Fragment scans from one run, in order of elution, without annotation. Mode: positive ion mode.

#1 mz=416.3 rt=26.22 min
208.7 : 29.2, 327.9 : 32.0, 329.9 : 29.2, 341.6 : 32.0, 357.9 : 31.4
364.3 : 34.3, 373.1 : 46.3, 377.2 : 30.3, 405.3 : 38.3, 416.3 : 100.0

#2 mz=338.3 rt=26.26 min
45.4 : 28.1, 205.6 : 31.1, 288.1 : 56.8, 305.6 : 48.5, 306.6 : 36.4
307.4 : 33.0, 314.6 : 49.5, 323.6 : 44.2, 327.2 : 29.1, 338.3 : 100.0

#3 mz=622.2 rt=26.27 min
371.1 : 33.7, 396.4 : 30.0, 541.8 : 33.2, 558.2 : 30.5, 573.7 : 27.4
576.2 : 92.1, 577.2 : 29.0, 619.8 : 32.6, 620.4 : 30.5, 622.2 : 100.0

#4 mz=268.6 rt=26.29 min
147.0 : 35.4, 169.1 : 37.5, 219.1 : 41.0, 227.6 : 35.4, 234.6 : 38.9
252.4 : 38.9, 252.9 : 39.6, 260.6 : 100.0, 261.6 : 36.1, 263.2 : 36.1

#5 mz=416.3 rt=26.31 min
253.6 : 12.3, 280.1 : 14.6, 286.6 : 15.6, 288.0 : 12.6, 306.1 : 12.1
307.1 : 14.6, 307.8 : 14.2, 320.5 : 14.2, 384.0 : 13.5, 416.3 : 100.0

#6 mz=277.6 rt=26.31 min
153.1 : 31.7, 157.1 : 28.4, 183.6 : 28.9, 208.6 : 31.7, 222.4 : 32.6
228.1 : 47.7, 254.1 : 28.9, 261.6 : 28.4, 268.6 : 98.2, 277.6 : 100.0

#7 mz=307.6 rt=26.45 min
172.7 : 26.1, 194.4 : 24.5, 243.6 : 25.7, 257.2 : 26.6, 268.6 : 100.0
269.1 : 28.2, 269.6 : 27.8, 277.6 : 61.8, 280.1 : 40.3, 307.6 : 25.3

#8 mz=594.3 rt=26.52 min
528.6 : 50.3, 529.2 : 100.0, 530.2 : 44.0, 541.2 : 61.7, 555.2 : 45.4
560.3 : 73.8, 560.3 : 60.3, 562.3 : 61.0, 565.7 : 45.4, 576.3 : 50.3

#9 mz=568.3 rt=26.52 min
157.1 : 42.0, 264.0 : 36.2, 353.8 : 47.8, 516.2 : 100.0, 529.2 : 36.2
536.2 : 37.0, 541.2 : 37.0, 554.2 : 45.7, 555.2 : 52.9, 568.3 : 69.6

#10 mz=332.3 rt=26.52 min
279.2 : 26.3, 279.6 : 26.8, 282.1 : 27.7, 290.0 : 29.1, 298.1 : 25.8
311.6 : 29.6, 320.6 : 40.8, 321.1 : 46.0, 325.1 : 27.7, 332.3 : 100.0

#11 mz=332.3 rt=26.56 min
59.1 : 21.8, 242.9 : 20.8, 246.6 : 21.4, 277.6 : 21.8, 293.6 : 25.2
320.6 : 20.1, 321.6 : 22.1, 321.6 : 35.0, 322.6 : 23.5, 332.3 : 100.0

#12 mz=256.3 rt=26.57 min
183.1 : 29.7, 194.0 : 35.8, 197.6 : 34.5, 200.9 : 37.6, 210.9 : 30.3
212.4 : 31.5, 213.9 : 30.9, 232.1 : 37.6, 241.4 : 32.1, 256.3 : 100.0

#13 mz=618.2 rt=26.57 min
390.3 : 36.5, 443.2 : 40.3, 529.2 : 30.9, 534.1 : 40.3, 554.2 : 62.5
560.3 : 61.3, 574.2 : 35.9, 576.2 : 100.0, 616.3 : 30.9, 617.9 : 32.1

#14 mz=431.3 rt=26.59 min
350.6 : 38.5, 387.1 : 39.1, 392.6 : 71.4, 392.6 : 36.0, 396.5 : 35.4
397.8 : 36.0, 400.1 : 36.6, 408.6 : 37.3, 413.3 : 100.0, 431.3 : 73.9

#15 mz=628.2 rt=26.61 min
206.1 : 36.0, 217.0 : 42.5, 299.1 : 43.9, 413.1 : 36.7, 509.3 : 41.0
556.2 : 36.7, 560.3 : 100.0, 561.3 : 46.8, 581.3 : 38.1, 628.2 : 88.5

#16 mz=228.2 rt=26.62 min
105.9 : 31.6, 109.1 : 76.6, 122.0 : 43.3, 126.0 : 32.2, 159.0 : 48.5
175.1 : 100.0, 193.2 : 42.1, 200.1 : 31.0, 202.0 : 32.2, 211.2 : 35.7

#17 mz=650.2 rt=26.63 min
536.2 : 6.6, 554.2 : 100.0, 554.3 : 8.0, 555.2 : 52.0, 556.2 : 13.8
557.2 : 7.3, 558.2 : 8.5, 572.2 : 11.3, 573.3 : 7.8, 582.0 : 6.8

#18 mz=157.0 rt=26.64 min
89.0 : 36.4, 92.5 : 36.4, 93.7 : 68.2, 107.0 : 41.8, 116.0 : 50.0
116.0 : 60.0, 125.0 : 42.7, 126.0 : 52.7, 134.0 : 100.0, 143.0 : 49.1

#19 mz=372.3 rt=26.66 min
245.1 : 46.3, 259.6 : 56.1, 283.9 : 48.8, 313.1 : 43.1, 346.6 : 43.1
347.0 : 43.9, 353.6 : 43.9, 356.9 : 46.3, 362.6 : 44.7, 372.3 : 100.0

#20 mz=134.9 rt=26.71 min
90.7 : 4.1, 98.0 : 83.8, 114.4 : 4.1, 116.0 : 100.0, 125.0 : 38.5
135.0 : 41.2

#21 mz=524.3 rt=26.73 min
210.8 : 46.1, 297.6 : 38.5, 404.5 : 37.7, 431.6 : 49.2, 447.3 : 38.5
450.3 : 43.8, 456.0 : 46.9, 480.5 : 40.0, 498.5 : 100.0, 522.3 : 39.2

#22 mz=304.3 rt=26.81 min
57.9 : 24.0, 191.6 : 24.8, 212.2 : 36.6, 217.0 : 21.9, 228.4 : 22.4
250.9 : 21.9, 263.9 : 26.4, 268.6 : 24.0, 299.9 : 23.6, 304.3 : 100.0

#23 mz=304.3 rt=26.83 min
147.0 : 12.9, 169.1 : 12.2, 172.4 : 12.0, 176.9 : 13.6, 186.1 : 11.7
212.2 : 45.3, 235.1 : 12.9, 274.4 : 13.6, 283.9 : 12.0, 304.3 : 100.0

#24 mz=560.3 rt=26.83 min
360.0 : 21.6, 406.4 : 25.1, 428.1 : 19.7, 477.0 : 18.9, 518.3 : 19.7
522.2 : 18.5, 529.0 : 18.9, 557.3 : 22.4, 558.3 : 19.3, 560.3 : 100.0

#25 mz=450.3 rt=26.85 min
274.3 : 30.6, 330.9 : 29.6, 335.6 : 33.9, 354.9 : 29.6, 387.9 : 32.3
408.5 : 28.5, 413.6 : 34.9, 414.3 : 28.0, 448.1 : 31.7, 450.3 : 100.0

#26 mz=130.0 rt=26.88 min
105.0 : 100.0, 106.5 : 86.0, 116.9 : 95.4

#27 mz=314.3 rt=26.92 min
63.6 : 24.7, 229.0 : 26.8, 269.9 : 23.9, 272.9 : 23.0, 276.9 : 32.5
294.9 : 32.5, 296.3 : 100.0, 296.9 : 23.5, 297.3 : 28.4, 314.3 : 71.2

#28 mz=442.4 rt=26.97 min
99.0 : 19.3, 174.0 : 19.3, 175.9 : 19.3, 253.1 : 24.4, 272.4 : 23.3
298.1 : 22.5, 332.5 : 19.3, 332.9 : 19.3, 403.8 : 20.4, 442.3 : 100.0

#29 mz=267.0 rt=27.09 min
161.0 : 45.8, 173.1 : 47.5, 203.1 : 100.0, 203.2 : 49.2, 212.1 : 48.3
213.9 : 54.2, 221.1 : 44.2, 230.9 : 50.8, 246.0 : 49.2, 248.9 : 60.0

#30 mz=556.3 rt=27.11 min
133.1 : 41.7, 361.6 : 47.7, 457.6 : 39.1, 460.5 : 52.3, 505.1 : 37.1
505.1 : 35.8, 536.2 : 43.7, 537.5 : 38.4, 548.2 : 39.7, 554.2 : 100.0

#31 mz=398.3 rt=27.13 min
184.1 : 38.4, 290.9 : 36.5, 299.9 : 44.0, 326.9 : 35.2, 339.4 : 37.7
346.9 : 35.8, 360.9 : 63.5, 376.1 : 40.3, 396.3 : 45.9, 398.3 : 100.0

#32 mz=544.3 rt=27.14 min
404.5 : 31.9, 414.7 : 29.5, 450.0 : 28.9, 481.0 : 29.5, 498.5 : 39.8
499.0 : 33.1, 499.5 : 51.8, 507.5 : 100.0, 519.5 : 34.3, 544.3 : 34.9

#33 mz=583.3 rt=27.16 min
239.1 : 36.8, 251.1 : 32.9, 343.1 : 68.2, 344.1 : 27.9, 495.2 : 39.3
496.2 : 22.5, 521.4 : 25.0, 557.3 : 23.9, 568.2 : 22.1, 583.3 : 100.0

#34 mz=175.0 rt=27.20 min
116.9 : 31.4, 133.9 : 40.7, 134.0 : 37.1, 143.0 : 36.4, 143.5 : 42.1
153.0 : 40.0, 157.0 : 100.0, 158.0 : 35.0, 159.0 : 32.2, 175.0 : 45.7

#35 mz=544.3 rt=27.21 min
271.9 : 33.9, 391.3 : 30.6, 492.3 : 34.9, 496.8 : 32.8, 498.5 : 75.8
499.0 : 39.3, 499.5 : 32.8, 507.5 : 100.0, 508.0 : 30.6, 544.3 : 78.0

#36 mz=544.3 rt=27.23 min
175.1 : 40.8, 244.0 : 40.8, 458.6 : 47.7, 495.4 : 51.6, 498.5 : 100.0
499.0 : 79.2, 502.1 : 50.8, 510.0 : 47.7, 510.5 : 43.8, 544.3 : 56.9

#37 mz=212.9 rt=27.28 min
116.0 : 39.5, 125.0 : 46.9, 125.5 : 67.9, 134.0 : 100.0, 134.5 : 40.7
136.0 : 46.9, 143.0 : 62.4, 153.0 : 43.2, 156.0 : 40.7, 186.0 : 40.1

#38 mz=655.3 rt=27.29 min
287.1 : 47.3, 299.1 : 45.0, 459.3 : 38.9, 565.2 : 36.6, 574.1 : 38.2
582.8 : 37.4, 591.7 : 38.9, 599.3 : 45.0, 653.3 : 38.2, 655.3 : 100.0

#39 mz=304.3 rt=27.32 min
171.0 : 40.0, 245.9 : 52.6, 259.0 : 42.2, 266.4 : 46.7, 269.9 : 45.2
275.6 : 41.5, 283.4 : 41.5, 284.1 : 43.0, 294.0 : 47.4, 304.3 : 100.0

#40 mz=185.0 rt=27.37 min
98.0 : 46.0, 99.0 : 38.8, 116.0 : 43.2, 120.9 : 37.4, 125.0 : 100.0
134.5 : 38.1, 136.9 : 38.1, 143.0 : 38.1, 144.0 : 41.0, 176.4 : 39.6

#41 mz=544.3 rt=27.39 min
224.9 : 47.0, 259.0 : 40.2, 471.1 : 42.7, 498.5 : 82.9, 498.6 : 42.7
500.5 : 42.7, 507.5 : 100.0, 508.0 : 47.0, 511.5 : 47.0, 544.3 : 74.4

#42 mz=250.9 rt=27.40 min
47.7 : 43.0, 147.1 : 45.5, 176.9 : 44.6, 183.4 : 52.1, 186.1 : 43.0
206.6 : 46.3, 217.4 : 58.7, 234.9 : 100.0, 241.4 : 52.1, 251.1 : 48.8

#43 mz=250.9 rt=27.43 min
160.5 : 46.3, 179.9 : 35.8, 198.9 : 37.3, 204.1 : 38.1, 208.9 : 41.0
212.9 : 44.8, 217.0 : 36.6, 217.9 : 44.8, 234.9 : 100.0, 238.1 : 40.3

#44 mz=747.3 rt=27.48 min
241.1 : 32.9, 284.1 : 30.6, 299.1 : 32.3, 301.2 : 34.7, 461.2 : 100.0
462.2 : 63.5, 501.8 : 30.6, 588.8 : 35.9, 641.9 : 34.7, 651.7 : 34.7

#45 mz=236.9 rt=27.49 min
157.0 : 46.0, 191.6 : 52.4, 195.1 : 41.9, 201.0 : 49.2, 204.9 : 54.1
208.7 : 39.5, 210.0 : 49.2, 215.7 : 100.0, 218.9 : 43.6, 236.9 : 39.5

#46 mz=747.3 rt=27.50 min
109.1 : 45.3, 162.1 : 39.8, 212.2 : 32.8, 342.1 : 42.2, 383.2 : 34.4
461.2 : 100.0, 664.7 : 35.9, 673.1 : 49.2, 711.2 : 33.6, 747.3 : 45.3

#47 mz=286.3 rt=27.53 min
207.4 : 29.5, 216.1 : 24.5, 260.9 : 33.5, 263.1 : 23.7, 264.0 : 27.2
264.9 : 36.2, 268.3 : 100.0, 270.3 : 23.7, 286.3 : 75.9, 286.6 : 24.1

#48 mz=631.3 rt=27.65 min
295.4 : 15.3, 317.0 : 14.2, 345.1 : 100.0, 366.1 : 17.8, 446.8 : 14.9
496.2 : 13.2, 526.3 : 19.9, 572.8 : 22.4, 583.3 : 13.2, 605.3 : 14.9

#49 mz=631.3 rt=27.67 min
135.0 : 17.5, 138.1 : 13.8, 343.8 : 14.6, 345.1 : 100.0, 346.1 : 21.1
465.8 : 14.4, 491.6 : 14.6, 516.1 : 15.8, 526.1 : 18.0, 566.8 : 14.6

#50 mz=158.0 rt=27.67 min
89.0 : 37.1, 89.5 : 41.1, 107.0 : 68.2, 107.5 : 43.0, 134.0 : 100.0
136.0 : 34.4, 138.0 : 33.8, 143.0 : 39.7, 143.0 : 37.1, 144.0 : 35.1

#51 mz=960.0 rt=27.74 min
154.1 : 15.9, 405.2 : 20.3, 701.7 : 14.7, 795.0 : 16.3, 834.7 : 17.9
834.9 : 15.1, 848.6 : 17.1, 848.8 : 16.3, 923.9 : 16.7, 960.0 : 100.0

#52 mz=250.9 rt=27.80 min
145.8 : 38.2, 179.1 : 38.9, 181.4 : 37.5, 198.9 : 39.6, 200.9 : 40.3
200.9 : 42.4, 216.9 : 52.1, 227.0 : 52.1, 235.0 : 100.0, 248.9 : 42.4

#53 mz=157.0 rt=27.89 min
66.9 : 46.1, 107.0 : 100.0, 116.0 : 58.6, 116.9 : 57.8, 120.6 : 53.9
124.9 : 52.3, 125.5 : 48.4, 135.0 : 42.2, 143.0 : 69.5, 144.0 : 55.5

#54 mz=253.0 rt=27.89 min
122.0 : 34.4, 131.0 : 42.6, 186.9 : 43.9, 193.1 : 37.8, 198.7 : 34.4
220.0 : 35.8, 225.9 : 38.5, 232.1 : 37.8, 234.9 : 100.0, 253.0 : 39.9

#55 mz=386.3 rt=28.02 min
54.7 : 32.9, 163.0 : 32.9, 207.9 : 38.1, 269.1 : 32.9, 269.9 : 38.7
278.3 : 50.3, 329.9 : 33.5, 368.3 : 100.0, 369.9 : 32.9, 386.3 : 34.8

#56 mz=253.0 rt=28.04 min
98.0 : 35.4, 194.1 : 38.6, 203.9 : 41.7, 212.9 : 43.3, 216.9 : 60.6
219.0 : 37.0, 233.4 : 40.2, 235.0 : 100.0, 236.0 : 37.0, 239.9 : 37.0

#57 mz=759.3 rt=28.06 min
184.1 : 39.5, 299.1 : 100.0, 475.2 : 59.7, 475.2 : 56.3, 476.2 : 52.1
583.3 : 54.6, 704.7 : 41.2, 710.8 : 50.4, 714.7 : 41.2, 759.3 : 50.4

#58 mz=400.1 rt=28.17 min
146.0 : 24.4, 198.1 : 23.3, 287.1 : 33.1, 288.1 : 25.8, 299.1 : 100.0
300.1 : 54.0, 307.1 : 23.0, 325.1 : 40.1, 339.9 : 23.0, 343.1 : 49.8

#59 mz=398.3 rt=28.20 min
271.1 : 21.7, 299.1 : 100.0, 300.1 : 27.6, 321.1 : 57.2, 324.9 : 21.7
325.1 : 73.1, 338.9 : 24.8, 343.1 : 22.4, 398.3 : 37.2, 398.3 : 29.3

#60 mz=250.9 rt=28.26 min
183.4 : 56.2, 192.9 : 55.3, 202.9 : 49.1, 211.9 : 48.2, 215.0 : 67.5
216.9 : 57.0, 230.9 : 58.8, 234.9 : 100.0, 244.1 : 50.0, 251.1 : 60.5

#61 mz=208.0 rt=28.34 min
45.2 : 43.8, 105.0 : 39.3, 153.2 : 41.1, 168.1 : 46.4, 185.0 : 100.0
185.6 : 50.0, 187.0 : 47.3, 189.1 : 44.7, 196.5 : 41.1, 206.1 : 42.8

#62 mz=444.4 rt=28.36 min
207.0 : 45.3, 245.0 : 44.4, 307.2 : 40.2, 315.1 : 42.7, 336.9 : 46.1
344.4 : 47.0, 348.8 : 41.9, 404.6 : 47.0, 426.8 : 51.3, 444.4 : 100.0

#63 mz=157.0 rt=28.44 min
63.0 : 41.2, 98.0 : 30.6, 98.5 : 32.9, 107.0 : 31.2, 107.0 : 28.2
125.0 : 100.0, 134.0 : 36.5, 136.9 : 36.5, 143.0 : 28.2, 147.0 : 36.5

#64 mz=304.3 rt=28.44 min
175.1 : 36.6, 218.9 : 36.6, 257.0 : 36.6, 259.0 : 39.4, 265.9 : 41.6
265.9 : 45.1, 270.5 : 37.3, 281.0 : 40.1, 285.1 : 33.1, 304.3 : 100.0

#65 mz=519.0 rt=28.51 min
211.2 : 54.6, 243.2 : 44.4, 266.3 : 46.3, 424.5 : 55.6, 439.3 : 44.4
460.5 : 47.2, 482.3 : 47.2, 493.0 : 59.3, 499.0 : 46.3, 507.5 : 100.0

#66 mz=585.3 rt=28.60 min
110.2 : 26.2, 175.1 : 24.3, 210.2 : 25.2, 230.1 : 26.6, 253.1 : 100.0
254.1 : 38.8, 363.9 : 25.2, 525.3 : 28.5, 565.4 : 27.6, 585.3 : 26.2

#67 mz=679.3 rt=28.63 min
135.0 : 40.9, 181.2 : 44.3, 317.2 : 44.3, 441.5 : 39.1, 492.1 : 46.9
503.3 : 70.5, 572.5 : 40.0, 611.7 : 54.8, 664.4 : 50.4, 679.4 : 100.0

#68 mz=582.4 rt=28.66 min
184.1 : 14.3, 253.1 : 100.0, 253.2 : 27.8, 254.1 : 38.5, 335.6 : 14.8
345.1 : 23.2, 430.7 : 14.6, 485.3 : 18.1, 514.6 : 14.6, 582.4 : 27.5

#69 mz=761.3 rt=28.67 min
226.1 : 21.9, 257.1 : 18.2, 299.1 : 18.8, 474.6 : 18.8, 475.2 : 100.0
477.2 : 22.3, 583.3 : 21.9, 592.4 : 20.9, 724.0 : 22.9, 761.3 : 31.5

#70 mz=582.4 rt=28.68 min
82.7 : 39.2, 195.8 : 33.7, 238.1 : 40.4, 253.1 : 100.0, 255.7 : 51.8
256.2 : 32.5, 345.2 : 41.6, 508.4 : 33.7, 539.5 : 39.8, 580.4 : 34.3

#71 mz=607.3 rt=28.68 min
184.1 : 38.8, 209.7 : 32.1, 253.1 : 32.8, 498.4 : 41.8, 503.2 : 36.6
517.3 : 40.3, 523.2 : 37.3, 571.2 : 32.8, 604.3 : 35.1, 607.3 : 100.0

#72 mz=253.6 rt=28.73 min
163.1 : 35.6, 184.1 : 29.9, 198.9 : 36.2, 216.9 : 67.8, 219.9 : 31.0
226.9 : 30.5, 232.9 : 46.6, 234.4 : 33.3, 235.0 : 100.0, 236.9 : 32.2

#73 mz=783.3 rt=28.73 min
184.1 : 26.8, 184.1 : 35.1, 356.1 : 30.3, 485.1 : 45.2, 485.2 : 31.5
486.1 : 35.1, 497.2 : 100.0, 506.7 : 30.3, 619.9 : 29.2, 783.3 : 54.2

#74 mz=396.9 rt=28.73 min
164.0 : 58.9, 199.2 : 54.7, 200.2 : 51.6, 313.1 : 56.8, 339.8 : 53.7
341.3 : 100.0, 349.1 : 68.4, 354.9 : 97.9, 377.7 : 54.7, 385.2 : 67.4

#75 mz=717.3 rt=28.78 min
167.1 : 20.2, 299.1 : 100.0, 300.2 : 45.5, 353.5 : 24.5, 414.2 : 19.3
431.2 : 20.6, 536.4 : 20.6, 585.3 : 31.3, 631.7 : 22.7, 633.2 : 21.5

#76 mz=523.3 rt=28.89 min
200.0 : 33.6, 341.1 : 33.6, 380.9 : 32.9, 417.2 : 43.6, 476.8 : 32.2
479.8 : 33.6, 498.5 : 57.9, 498.7 : 37.1, 504.6 : 41.4, 507.5 : 100.0

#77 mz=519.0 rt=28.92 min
251.2 : 39.0, 331.7 : 48.0, 451.3 : 39.8, 496.3 : 43.1, 498.5 : 78.9
499.4 : 39.8, 507.5 : 100.0, 515.1 : 52.1, 516.5 : 39.8, 519.0 : 39.8

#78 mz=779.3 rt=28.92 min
184.1 : 45.6, 185.1 : 50.4, 277.1 : 42.4, 292.1 : 40.0, 299.1 : 60.0
309.1 : 100.0, 322.1 : 39.2, 607.3 : 52.8, 641.2 : 62.4, 775.7 : 42.4

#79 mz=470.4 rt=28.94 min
97.1 : 40.5, 184.1 : 91.6, 253.1 : 42.7, 376.7 : 42.0, 378.9 : 45.8
407.1 : 42.0, 417.2 : 40.5, 427.1 : 41.2, 468.3 : 73.3, 470.4 : 100.0

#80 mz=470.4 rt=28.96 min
87.7 : 44.4, 138.6 : 52.1, 163.6 : 53.0, 255.5 : 41.9, 336.9 : 44.4
386.2 : 41.9, 403.2 : 41.9, 432.5 : 45.3, 470.3 : 50.4, 470.4 : 100.0

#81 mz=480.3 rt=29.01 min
47.4 : 58.4, 260.9 : 26.9, 266.2 : 27.4, 309.1 : 23.3, 339.3 : 22.8
364.6 : 25.6, 395.1 : 23.7, 399.8 : 22.8, 404.2 : 24.2, 478.3 : 100.0

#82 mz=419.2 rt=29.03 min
230.9 : 33.1, 265.6 : 38.1, 296.6 : 33.7, 320.2 : 42.5, 321.1 : 63.1
341.2 : 38.1, 343.1 : 33.1, 372.9 : 36.3, 410.2 : 35.0, 419.2 : 100.0

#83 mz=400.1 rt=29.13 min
151.1 : 44.8, 164.1 : 40.4, 273.6 : 39.7, 287.1 : 86.8, 295.1 : 39.0
299.1 : 100.0, 300.1 : 39.7, 347.7 : 44.8, 383.5 : 43.4, 400.4 : 47.1

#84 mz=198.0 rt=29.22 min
87.8 : 30.7, 119.5 : 31.8, 149.0 : 78.4, 151.0 : 47.7, 157.0 : 50.0
158.4 : 33.0, 159.0 : 100.0, 164.1 : 30.7, 175.0 : 64.2, 178.1 : 33.0

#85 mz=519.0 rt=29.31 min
184.1 : 100.0, 324.0 : 38.9, 337.3 : 38.9, 349.1 : 42.0, 373.6 : 45.0
381.6 : 42.0, 434.8 : 38.2, 447.0 : 41.2, 498.5 : 86.3, 519.3 : 38.9

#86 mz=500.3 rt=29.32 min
57.7 : 23.5, 134.0 : 25.5, 147.1 : 25.1, 159.1 : 24.3, 161.1 : 22.0
193.9 : 22.4, 359.3 : 100.0, 360.3 : 47.5, 361.3 : 29.7, 443.7 : 22.8

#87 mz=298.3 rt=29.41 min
147.5 : 48.8, 157.5 : 46.2, 170.9 : 47.9, 172.4 : 45.4, 212.9 : 48.8
262.6 : 100.0, 274.9 : 46.2, 283.5 : 43.7, 284.4 : 44.6, 298.3 : 74.8

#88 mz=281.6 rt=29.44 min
139.5 : 34.9, 166.1 : 37.6, 242.1 : 37.6, 251.9 : 40.3, 253.6 : 100.0
253.8 : 42.9, 262.6 : 100.0, 269.9 : 77.1, 271.6 : 40.3, 274.6 : 40.9

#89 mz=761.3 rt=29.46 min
299.1 : 39.5, 322.1 : 31.1, 414.1 : 32.3, 458.2 : 33.5, 473.2 : 29.9
475.2 : 100.0, 476.2 : 62.3, 538.3 : 29.9, 757.6 : 31.1, 761.3 : 47.3

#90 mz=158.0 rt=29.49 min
98.5 : 50.0, 107.0 : 50.9, 112.0 : 58.3, 116.0 : 48.1, 124.5 : 54.6
134.0 : 100.0, 134.5 : 48.1, 134.9 : 52.8, 143.0 : 51.9, 158.1 : 55.6

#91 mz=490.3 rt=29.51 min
197.0 : 50.4, 368.9 : 48.0, 379.8 : 43.1, 401.2 : 48.0, 402.3 : 48.8
425.8 : 45.5, 432.5 : 43.9, 438.9 : 44.7, 468.3 : 48.8, 490.3 : 100.0

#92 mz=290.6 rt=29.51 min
119.0 : 40.8, 139.0 : 36.7, 157.5 : 40.1, 184.1 : 38.1, 215.4 : 37.4
229.0 : 38.1, 248.1 : 40.1, 257.9 : 38.8, 265.0 : 43.5, 290.6 : 100.0

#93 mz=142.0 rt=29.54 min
53.3 : 27.4, 54.8 : 27.4, 104.0 : 100.0, 112.9 : 34.1, 122.0 : 31.9
131.5 : 28.9, 132.0 : 25.9, 140.1 : 32.6, 142.0 : 25.2

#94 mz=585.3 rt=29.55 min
225.1 : 24.4, 238.1 : 32.4, 239.1 : 27.2, 253.1 : 100.0, 254.1 : 78.5
255.1 : 21.5, 345.1 : 67.6, 346.1 : 24.4, 583.3 : 41.7, 585.3 : 21.8

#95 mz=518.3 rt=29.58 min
108.6 : 24.2, 148.0 : 25.8, 184.1 : 100.0, 204.7 : 26.8, 317.1 : 24.2
340.1 : 36.3, 432.9 : 29.0, 455.0 : 24.7, 490.3 : 27.9, 507.5 : 60.0

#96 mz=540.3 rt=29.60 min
184.1 : 100.0, 445.7 : 33.5, 490.0 : 35.4, 498.5 : 32.3, 500.2 : 30.4
500.5 : 36.0, 508.0 : 33.5, 510.0 : 57.1, 523.8 : 29.8, 540.3 : 46.0

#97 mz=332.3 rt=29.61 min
173.9 : 53.2, 183.6 : 50.8, 239.1 : 100.0, 253.1 : 54.0, 262.6 : 47.6
281.9 : 49.2, 290.4 : 47.6, 311.1 : 53.2, 312.1 : 52.4, 332.3 : 96.0

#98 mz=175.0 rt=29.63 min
90.9 : 40.8, 117.0 : 70.0, 124.2 : 42.5, 125.0 : 39.2, 134.0 : 39.2
136.0 : 42.5, 144.9 : 40.8, 157.0 : 100.0, 158.0 : 47.5, 175.1 : 44.2

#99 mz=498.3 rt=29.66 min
355.1 : 44.4, 374.3 : 41.9, 392.1 : 45.3, 456.3 : 41.0, 459.8 : 43.6
479.1 : 42.7, 480.3 : 100.0, 481.2 : 43.6, 482.2 : 50.4, 498.3 : 94.9

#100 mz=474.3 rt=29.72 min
118.1 : 39.9, 311.3 : 77.2, 312.3 : 44.3, 321.1 : 41.1, 354.9 : 39.2
361.1 : 36.7, 419.9 : 41.1, 431.2 : 36.7, 456.2 : 37.4, 474.3 : 100.0

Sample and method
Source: Mus musculus
Mass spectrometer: maXis
Material: intestine
Project: Autism MIA mouse model 20140808
Accession: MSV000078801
